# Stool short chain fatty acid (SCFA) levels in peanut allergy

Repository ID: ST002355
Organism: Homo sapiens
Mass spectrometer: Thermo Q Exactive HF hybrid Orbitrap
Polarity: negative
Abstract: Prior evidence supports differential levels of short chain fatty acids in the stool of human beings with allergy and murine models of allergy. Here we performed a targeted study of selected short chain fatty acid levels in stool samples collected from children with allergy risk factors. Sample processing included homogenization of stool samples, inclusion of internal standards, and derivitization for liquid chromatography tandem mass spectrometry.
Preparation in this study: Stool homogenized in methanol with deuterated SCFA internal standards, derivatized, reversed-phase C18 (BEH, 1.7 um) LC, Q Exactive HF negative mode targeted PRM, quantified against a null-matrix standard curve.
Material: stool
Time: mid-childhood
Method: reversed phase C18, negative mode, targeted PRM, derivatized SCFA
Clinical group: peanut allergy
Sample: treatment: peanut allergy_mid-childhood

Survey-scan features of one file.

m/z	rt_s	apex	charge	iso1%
229.1204	587	5.7e4	-	-
311.1011	587	5.0e4	-	-
344.1478	587	4.7e4	-	-
281.0794	587	4.6e4	-	-
205.0919	587	4.6e4	-	-
345.1320	587	4.6e4	-	-
305.1369	587	6.1e4	-	-
318.1320	587	6.1e4	-	-
229.1092	587	5.6e4	-	-
161.0653	587	5.5e4	-	-
263.1150	587	5.4e4	-	-
268.1205	587	5.3e4	-	-
324.1326	587	5.3e4	-	-
216.0775	587	5.2e4	-	-
165.0297	587	5.2e4	-	-
198.0668	587	5.1e4	-	-
265.1056	587	4.7e4	-	-
350.1484	587	4.7e4	-	-
364.1281	587	4.6e4	-	-
229.0919	587	4.6e4	-	-
318.1213	587	4.5e4	-	-
498.2899	589	1.6e5	-	-
358.1272	589	5.1e4	-	-
321.1316	589	4.7e4	-	-
161.0114	590	4.9e4	-	-
254.0685	591	4.7e4	-	-
343.1273	591	4.7e4	-	-
174.0299	591	6.4e4	-	-
241.0730	591	5.7e4	-	-
259.1313	591	5.7e4	-	-
199.0811	591	5.1e4	-	-
177.0662	591	5.0e4	-	-
227.0573	591	4.8e4	-	-
300.1103	591	4.7e4	-	-
357.1431	591	4.7e4	-	-
303.1111	591	4.5e4	-	-
237.0628	591	5.7e4	-	-
211.0389	592	4.6e4	-	-
363.1328	593	5.1e4	-	-
269.0896	593	4.8e4	-	-
174.0300	593	6.0e4	-	-
251.0686	593	4.8e4	-	-
163.0252	593	4.8e4	-	-
329.1369	594	4.5e4	-	-
187.0733	594	1.3e5	-	-
156.0307	594	5.8e4	-	-
295.1312	594	5.2e4	-	-
198.0414	594	5.2e4	-	-
212.9826	594	4.9e4	-	-
244.1030	594	4.6e4	-	-
352.1277	594	4.6e4	-	-
237.0628	594	6.0e4	-	-
245.0680	594	5.4e4	-	-
198.0668	594	4.8e4	-	-
154.0248	594	4.6e4	-	-
203.9388	596	4.7e4	-	-
297.1530	598	1.2e5	-	-
277.0093	598	6.7e4	-	-
171.9799	598	5.7e4	-	-
182.0928	599	5.3e4	-	-
366.1433	599	5.1e4	-	-
263.1150	599	4.5e4	-	-
185.0575	600	6.0e4	-	-
187.0732	600	1.1e5	-	-
174.0300	600	6.6e4	-	-
259.0838	600	5.0e4	-	-
185.0654	600	4.6e4	-	-
153.0489	600	4.5e4	-	-
254.0896	601	5.4e4	-	-
364.1279	601	4.8e4	-	-
329.1369	602	5.5e4	-	-
264.0740	602	4.8e4	-	-
161.0559	602	4.6e4	-	-
185.0560	603	6.2e4	-	-
203.9390	604	8.4e4	-	-
225.8970	604	4.9e4	-	-
161.0653	604	4.6e4	-	-
184.9153	604	4.5e4	-	-
251.0686	605	5.2e4	-	-
231.0630	606	5.0e4	-	-
174.0300	606	7.0e4	-	-
179.0455	606	6.6e4	-	-
160.0871	606	6.2e4	-	-
255.1101	606	5.3e4	-	-
259.0838	606	5.1e4	-	-
301.1419	606	4.8e4	-	-
356.1480	606	4.8e4	-	-
172.0720	606	4.7e4	-	-
229.1205	606	4.7e4	-	-
199.0833	606	4.7e4	-	-
341.1118	606	4.7e4	-	-
227.0573	606	4.5e4	-	-
187.0732	607	1.5e5	-	-
157.0609	607	1.4e5	-	-
290.0897	607	7.1e4	-	-
246.0632	607	6.1e4	-	-
229.0921	607	4.9e4	-	-
349.1170	607	4.7e4	-	-
268.1055	607	6.3e4	-	-
343.1273	607	6.0e4	-	-
